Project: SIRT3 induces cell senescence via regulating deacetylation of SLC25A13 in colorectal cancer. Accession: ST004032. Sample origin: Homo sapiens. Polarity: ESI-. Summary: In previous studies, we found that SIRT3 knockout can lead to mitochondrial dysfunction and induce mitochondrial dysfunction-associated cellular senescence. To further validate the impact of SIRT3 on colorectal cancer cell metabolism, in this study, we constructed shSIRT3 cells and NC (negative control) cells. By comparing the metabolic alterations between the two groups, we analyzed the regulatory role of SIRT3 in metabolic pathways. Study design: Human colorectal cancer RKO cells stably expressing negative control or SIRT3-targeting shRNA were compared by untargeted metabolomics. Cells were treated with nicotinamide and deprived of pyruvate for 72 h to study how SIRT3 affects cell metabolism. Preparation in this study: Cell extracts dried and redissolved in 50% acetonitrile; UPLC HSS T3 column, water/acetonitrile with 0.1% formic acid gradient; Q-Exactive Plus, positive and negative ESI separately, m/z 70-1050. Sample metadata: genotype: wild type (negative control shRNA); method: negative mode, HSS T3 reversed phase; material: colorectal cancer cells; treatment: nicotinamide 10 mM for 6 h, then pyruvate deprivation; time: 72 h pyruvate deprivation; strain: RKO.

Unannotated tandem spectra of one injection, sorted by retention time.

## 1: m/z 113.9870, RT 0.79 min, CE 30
```text
59.0119 = 999
68.9964 = 490
71.0487 = 595
```

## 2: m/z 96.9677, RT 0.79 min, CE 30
```text
78.9572 = 999
96.9678 = 178
```

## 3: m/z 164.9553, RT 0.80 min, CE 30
```text
78.9572 = 190
96.9677 = 999
```

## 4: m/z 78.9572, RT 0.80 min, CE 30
```text
78.9572 = 999
```

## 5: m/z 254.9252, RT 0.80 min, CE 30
```text
78.9572 = 378
92.9260 = 25
112.9835 = 38
186.9373 = 999
254.9249 = 39
```

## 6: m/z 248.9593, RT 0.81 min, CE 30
```text
112.9838 = 999
```

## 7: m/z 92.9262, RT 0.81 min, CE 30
```text
69.9522 = 5
92.9261 = 999
```

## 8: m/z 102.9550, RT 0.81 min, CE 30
```text
51.0435 = 140
72.0073 = 223
74.0230 = 885
74.9600 = 999
89.0075 = 118
102.9550 = 184
```

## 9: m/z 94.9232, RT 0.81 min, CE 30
```text
69.9455 = 7
94.9232 = 999
```

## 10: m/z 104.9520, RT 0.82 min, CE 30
```text
65.4698 = 110
68.7390 = 440
68.7429 = 211
76.9571 = 999
96.8353 = 237
98.5575 = 107
104.9518 = 751
```

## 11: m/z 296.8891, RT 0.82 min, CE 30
```text
78.9572 = 53
92.9261 = 999
94.9232 = 368
96.9203 = 131
102.9549 = 498
160.9136 = 36
236.8644 = 51
238.8618 = 25
```

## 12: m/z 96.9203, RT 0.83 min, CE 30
```text
78.9572 = 999
96.9203 = 122
```

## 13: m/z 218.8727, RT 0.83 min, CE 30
```text
78.9573 = 21
92.9261 = 999
102.9549 = 63
150.8848 = 30
```

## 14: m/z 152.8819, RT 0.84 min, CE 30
```text
67.0283 = 24
72.0073 = 49
80.0361 = 26
81.0440 = 37
92.9262 = 519
93.0440 = 262
94.9232 = 999
108.0548 = 50
109.0388 = 33
110.0705 = 126
136.0499 = 78
137.0338 = 347
```

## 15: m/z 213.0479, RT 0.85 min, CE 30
```text
78.9572 = 113
92.9261 = 999
94.9232 = 367
96.9202 = 107
96.9678 = 66
136.9160 = 28
140.0099 = 239
145.0600 = 41
152.9939 = 66
154.0102 = 41
154.9263 = 116
```

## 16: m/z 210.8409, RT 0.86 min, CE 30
```text
78.9572 = 30
92.9262 = 977
94.9232 = 999
152.8821 = 22
154.0104 = 201
154.0604 = 70
173.1031 = 26
```

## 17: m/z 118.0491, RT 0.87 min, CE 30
```text
72.0073 = 592
74.0229 = 999
75.0262 = 24
118.0491 = 286
```

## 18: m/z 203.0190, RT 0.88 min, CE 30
```text
102.0542 = 112
127.0493 = 29
128.0334 = 186
145.0600 = 237
146.0440 = 999
168.0260 = 198
```

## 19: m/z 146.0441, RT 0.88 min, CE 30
```text
102.0542 = 999
103.0574 = 57
128.0334 = 495
129.0369 = 36
146.0440 = 334
```

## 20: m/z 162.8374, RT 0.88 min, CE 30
```text
94.9232 = 6
162.8374 = 999
```

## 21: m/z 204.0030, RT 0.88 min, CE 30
```text
102.0542 = 126
128.0334 = 184
145.0601 = 30
146.0440 = 999
147.0476 = 50
168.0261 = 190
204.0033 = 30
```

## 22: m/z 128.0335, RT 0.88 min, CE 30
```text
69.9779 = 7
82.0279 = 22
84.0436 = 7
85.0279 = 12
128.0335 = 999
```

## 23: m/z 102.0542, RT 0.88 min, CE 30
```text
68.9103 = 23
68.9141 = 10
84.0437 = 9
102.0542 = 999
```

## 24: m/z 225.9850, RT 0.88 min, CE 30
```text
100.0385 = 20
168.0261 = 999
169.0297 = 44
225.9850 = 201
```

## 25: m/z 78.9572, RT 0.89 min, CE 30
```text
78.9171 = 14
78.9572 = 999
78.9799 = 6
```

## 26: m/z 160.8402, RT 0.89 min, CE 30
```text
87.0068 = 9
92.9262 = 6
100.0384 = 8
131.0445 = 10
144.0284 = 6
160.8403 = 999
```

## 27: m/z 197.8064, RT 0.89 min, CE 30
```text
78.9572 = 288
96.9675 = 26
140.0099 = 80
160.8403 = 291
162.8373 = 813
197.8064 = 999
```

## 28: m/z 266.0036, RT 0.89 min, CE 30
```text
92.9262 = 24
96.9677 = 31
102.0542 = 142
128.0334 = 199
146.0440 = 999
147.0474 = 44
266.0035 = 23
```

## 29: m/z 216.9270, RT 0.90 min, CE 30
```text
78.9572 = 341
96.9203 = 35
96.9677 = 999
198.9162 = 130
```

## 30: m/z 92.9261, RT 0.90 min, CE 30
```text
58.9498 = 8
69.9427 = 15
69.9460 = 8
92.9261 = 999
```

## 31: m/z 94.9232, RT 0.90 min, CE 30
```text
51.9312 = 5
57.9929 = 5
94.9232 = 999
```

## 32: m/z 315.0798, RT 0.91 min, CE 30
```text
78.9571 = 68
92.9261 = 20
96.9677 = 316
102.0542 = 104
124.0054 = 55
128.0334 = 137
146.0440 = 999
147.0477 = 36
168.0260 = 300
195.0495 = 39
198.9163 = 199
216.9270 = 198
315.0797 = 62
```

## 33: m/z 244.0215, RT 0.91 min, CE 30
```text
59.0121 = 268
78.9571 = 328
89.0226 = 161
96.9678 = 187
101.0226 = 340
102.0539 = 108
119.0330 = 355
124.0054 = 544
128.0336 = 144
146.0440 = 805
152.9940 = 999
168.0263 = 223
171.0045 = 376
209.0649 = 91
```

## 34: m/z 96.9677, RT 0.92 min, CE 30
```text
78.9572 = 999
96.9677 = 191
```

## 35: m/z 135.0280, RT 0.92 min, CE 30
```text
59.0121 = 69
72.9913 = 101
75.0069 = 999
89.0226 = 31
96.9678 = 89
117.0175 = 69
135.0280 = 519
```

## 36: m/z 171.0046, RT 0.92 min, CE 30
```text
78.9572 = 999
96.9677 = 162
171.0047 = 261
```

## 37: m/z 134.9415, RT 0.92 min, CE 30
```text
59.0121 = 71
71.0120 = 31
72.9913 = 96
75.0069 = 999
76.0102 = 26
89.0225 = 30
96.9678 = 108
117.0175 = 68
```

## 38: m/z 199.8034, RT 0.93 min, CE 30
```text
78.9572 = 18
140.0100 = 19
162.8374 = 597
164.8344 = 544
199.8034 = 999
```

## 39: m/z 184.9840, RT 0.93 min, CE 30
```text
78.9572 = 717
96.9677 = 999
166.9734 = 27
184.9840 = 179
```

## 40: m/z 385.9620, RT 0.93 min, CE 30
```text
78.9572 = 384
92.9261 = 85
94.9234 = 36
96.9677 = 233
102.0542 = 80
128.0334 = 132
146.0440 = 999
147.0478 = 40
168.0260 = 97
251.9648 = 35
266.0037 = 149
287.9855 = 958
288.9898 = 46
289.0312 = 47
```

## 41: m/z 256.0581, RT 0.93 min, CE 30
```text
59.0122 = 216
71.0119 = 47
78.9572 = 168
89.0224 = 100
96.9679 = 29
100.0383 = 157
101.0226 = 203
119.0330 = 430
124.0053 = 102
136.9156 = 152
142.0489 = 45
198.9172 = 24
220.0814 = 51
256.0580 = 999
```

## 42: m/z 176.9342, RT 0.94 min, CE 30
```text
78.9572 = 999
158.9236 = 335
176.9342 = 374
```

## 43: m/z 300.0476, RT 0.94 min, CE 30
```text
78.9170 = 150
78.9572 = 497
92.9261 = 30
96.9677 = 999
132.0284 = 20
138.9783 = 63
180.9057 = 24
198.9997 = 171
225.9853 = 20
282.0372 = 30
300.0477 = 186
```

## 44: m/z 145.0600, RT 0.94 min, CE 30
```text
102.0542 = 999
127.0493 = 22
128.0334 = 524
145.0602 = 24
```

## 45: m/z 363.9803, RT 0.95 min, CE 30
```text
78.9572 = 370
96.9678 = 757
124.0054 = 619
145.0598 = 110
146.0443 = 156
152.9942 = 261
168.0267 = 125
171.0046 = 159
198.9163 = 428
216.9268 = 415
227.9820 = 134
243.9644 = 209
245.0419 = 999
328.8053 = 132
```

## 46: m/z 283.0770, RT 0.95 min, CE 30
```text
61.9866 = 999
69.0269 = 24
78.9572 = 31
92.9262 = 453
96.9676 = 26
168.0260 = 80
225.9850 = 120
```

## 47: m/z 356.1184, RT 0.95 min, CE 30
```text
75.0069 = 68
78.9572 = 376
94.9232 = 308
96.9678 = 999
135.0281 = 877
138.9778 = 70
198.9999 = 75
236.8645 = 58
259.0213 = 829
278.8578 = 88
280.8548 = 75
302.8367 = 58
318.8491 = 57
338.8148 = 92
```

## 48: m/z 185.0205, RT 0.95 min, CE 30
```text
78.9572 = 676
96.9677 = 999
166.9732 = 26
```

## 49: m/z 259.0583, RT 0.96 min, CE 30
```text
78.9572 = 346
96.9677 = 999
138.9783 = 68
168.9890 = 38
198.9999 = 46
221.8332 = 24
223.8301 = 50
```

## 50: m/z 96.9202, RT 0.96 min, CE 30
```text
78.9572 = 999
```

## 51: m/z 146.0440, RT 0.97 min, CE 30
```text
102.0542 = 999
103.0573 = 23
128.0334 = 460
146.0439 = 273
```

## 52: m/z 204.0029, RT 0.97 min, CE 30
```text
74.0229 = 52
88.0386 = 57
102.0542 = 129
128.0334 = 172
129.0370 = 59
142.0491 = 33
142.0685 = 39
146.0440 = 999
147.0476 = 38
166.8314 = 199
168.0263 = 179
186.0584 = 80
186.0757 = 49
204.0026 = 27
```

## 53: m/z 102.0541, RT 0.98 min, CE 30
```text
57.0328 = 66
58.0279 = 85
59.0118 = 69
74.0227 = 74
99.8983 = 35
102.0541 = 999
```

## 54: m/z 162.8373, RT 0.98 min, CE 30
```text
105.0174 = 88
162.8374 = 999
```

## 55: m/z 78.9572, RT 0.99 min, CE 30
```text
69.2257 = 13
78.9572 = 999
```

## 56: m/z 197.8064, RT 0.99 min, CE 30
```text
78.9572 = 23
160.8403 = 329
162.8373 = 868
197.8064 = 999
```

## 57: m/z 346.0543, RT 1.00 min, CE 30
```text
78.9572 = 999
96.9678 = 319
134.0454 = 89
138.9782 = 25
150.9785 = 48
210.9998 = 55
346.0542 = 537
```

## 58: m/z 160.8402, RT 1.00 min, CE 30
```text
160.8126 = 7
160.8403 = 999
```

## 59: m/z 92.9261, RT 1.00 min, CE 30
```text
69.9467 = 5
92.9262 = 999
```

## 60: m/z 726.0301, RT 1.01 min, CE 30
```text
78.9572 = 212
96.9679 = 63
198.9164 = 130
240.9270 = 133
282.0373 = 107
312.9489 = 86
401.9955 = 248
424.9749 = 131
444.0058 = 105
495.0170 = 62
585.0475 = 79
606.0737 = 89
628.0538 = 999
629.0574 = 113
```

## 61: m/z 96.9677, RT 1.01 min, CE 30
```text
78.9572 = 999
96.9677 = 192
```

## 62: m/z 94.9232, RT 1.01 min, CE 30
```text
67.0285 = 9
67.8639 = 59
94.9232 = 999
```

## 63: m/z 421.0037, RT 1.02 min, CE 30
```text
78.9572 = 491
96.9678 = 341
111.0183 = 35
138.9780 = 35
150.9780 = 35
211.0001 = 108
274.9535 = 56
280.0217 = 42
306.0768 = 31
323.0267 = 999
324.0287 = 75
384.0319 = 54
385.0340 = 21
```

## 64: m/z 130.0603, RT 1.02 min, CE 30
```text
69.0326 = 76
70.0278 = 34
86.0592 = 59
87.0433 = 660
88.0386 = 999
89.0417 = 36
95.0230 = 26
113.0226 = 63
113.0339 = 109
114.0179 = 127
```

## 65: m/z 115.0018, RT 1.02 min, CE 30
```text
71.0121 = 999
72.0151 = 24
72.0434 = 35
74.0229 = 182
88.0384 = 29
98.0229 = 34
115.0021 = 113
```

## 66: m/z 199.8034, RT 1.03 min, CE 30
```text
162.8374 = 600
164.8344 = 557
199.8035 = 999
```

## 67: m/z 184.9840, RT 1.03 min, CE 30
```text
78.9572 = 696
96.9678 = 999
166.9733 = 32
184.9841 = 181
```

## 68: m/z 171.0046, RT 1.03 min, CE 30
```text
78.9572 = 999
96.9677 = 148
171.0047 = 263
```

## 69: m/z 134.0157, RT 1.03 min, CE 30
```text
71.0120 = 193
72.0154 = 312
72.9912 = 56
73.0161 = 42
73.9946 = 57
75.0068 = 46
78.9570 = 50
90.0258 = 55
96.9678 = 317
107.0342 = 41
115.0018 = 71
116.0052 = 999
117.0061 = 217
134.0157 = 346
```

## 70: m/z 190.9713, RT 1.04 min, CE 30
```text
71.0120 = 30
115.0018 = 192
133.0124 = 999
134.0157 = 37
```

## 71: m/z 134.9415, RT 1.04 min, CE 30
```text
71.0120 = 232
73.0162 = 133
75.0071 = 184
78.9573 = 181
92.0236 = 145
96.9677 = 999
115.0017 = 174
117.0061 = 704
```

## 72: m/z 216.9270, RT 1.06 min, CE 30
```text
78.9572 = 339
96.9203 = 31
96.9678 = 999
198.9163 = 127
```

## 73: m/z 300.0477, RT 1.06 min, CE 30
```text
78.9572 = 655
96.9678 = 999
138.9783 = 60
198.9997 = 164
282.0374 = 30
300.0477 = 250
```

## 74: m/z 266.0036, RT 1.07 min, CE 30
```text
74.0230 = 29
78.9572 = 73
87.0069 = 22
92.9262 = 182
96.9678 = 43
102.0542 = 109
116.0335 = 28
128.0335 = 164
146.0441 = 999
147.0476 = 42
150.8848 = 38
206.9661 = 68
248.8204 = 24
266.0033 = 33
```

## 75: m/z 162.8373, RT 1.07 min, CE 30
```text
105.0175 = 32
162.8375 = 999
```

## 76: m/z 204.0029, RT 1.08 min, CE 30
```text
74.0230 = 24
102.0542 = 95
116.0334 = 39
128.0335 = 147
145.0602 = 27
146.0441 = 999
147.0476 = 45
166.8315 = 246
168.0261 = 143
204.0035 = 36
```

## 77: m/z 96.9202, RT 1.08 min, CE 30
```text
78.9572 = 999
```

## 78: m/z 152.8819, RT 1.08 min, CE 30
```text
78.9572 = 377
82.0281 = 23
92.9262 = 525
94.9232 = 999
96.9678 = 54
109.0280 = 21
150.9778 = 24
```

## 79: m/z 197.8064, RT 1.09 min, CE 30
```text
78.9572 = 29
160.8403 = 320
162.8374 = 877
197.8064 = 999
```

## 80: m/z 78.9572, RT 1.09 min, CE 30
```text
78.9171 = 17
78.9572 = 999
```

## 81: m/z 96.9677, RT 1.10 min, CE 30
```text
78.9572 = 999
96.9678 = 192
```

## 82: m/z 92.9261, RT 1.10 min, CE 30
```text
69.9429 = 11
69.9461 = 9
92.9261 = 999
```

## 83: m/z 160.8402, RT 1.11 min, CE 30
```text
160.8403 = 999
```

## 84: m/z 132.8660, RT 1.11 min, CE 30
```text
71.0120 = 482
72.9913 = 103
89.0225 = 77
96.9679 = 73
115.0018 = 999
116.0053 = 51
132.8661 = 218
```

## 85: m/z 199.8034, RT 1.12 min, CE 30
```text
162.8374 = 623
164.8344 = 584
199.8034 = 999
```

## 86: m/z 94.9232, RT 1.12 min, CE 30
```text
60.0812 = 5
67.0283 = 11
84.0032 = 6
94.9232 = 999
```

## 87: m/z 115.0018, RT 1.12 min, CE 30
```text
52.9280 = 32
59.0120 = 121
71.0121 = 999
71.0484 = 174
72.0437 = 252
74.0230 = 645
88.0385 = 208
98.0228 = 293
115.0015 = 128
```

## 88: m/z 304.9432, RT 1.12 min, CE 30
```text
78.9572 = 641
96.9677 = 463
128.0335 = 382
143.0444 = 617
160.0056 = 164
179.0446 = 141
184.9840 = 999
186.8640 = 135
188.8632 = 130
198.9165 = 106
206.9662 = 600
210.0869 = 155
254.0768 = 162
272.0876 = 224
```

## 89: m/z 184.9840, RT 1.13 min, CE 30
```text
78.9572 = 697
96.9677 = 999
166.9733 = 26
184.9840 = 188
```

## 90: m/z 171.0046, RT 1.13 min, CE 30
```text
78.9572 = 999
96.9678 = 161
126.8792 = 39
171.0048 = 254
```

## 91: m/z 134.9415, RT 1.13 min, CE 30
```text
71.0118 = 144
73.0161 = 70
75.0068 = 214
78.9572 = 159
92.0238 = 257
96.9678 = 999
115.0019 = 66
117.0063 = 329
```
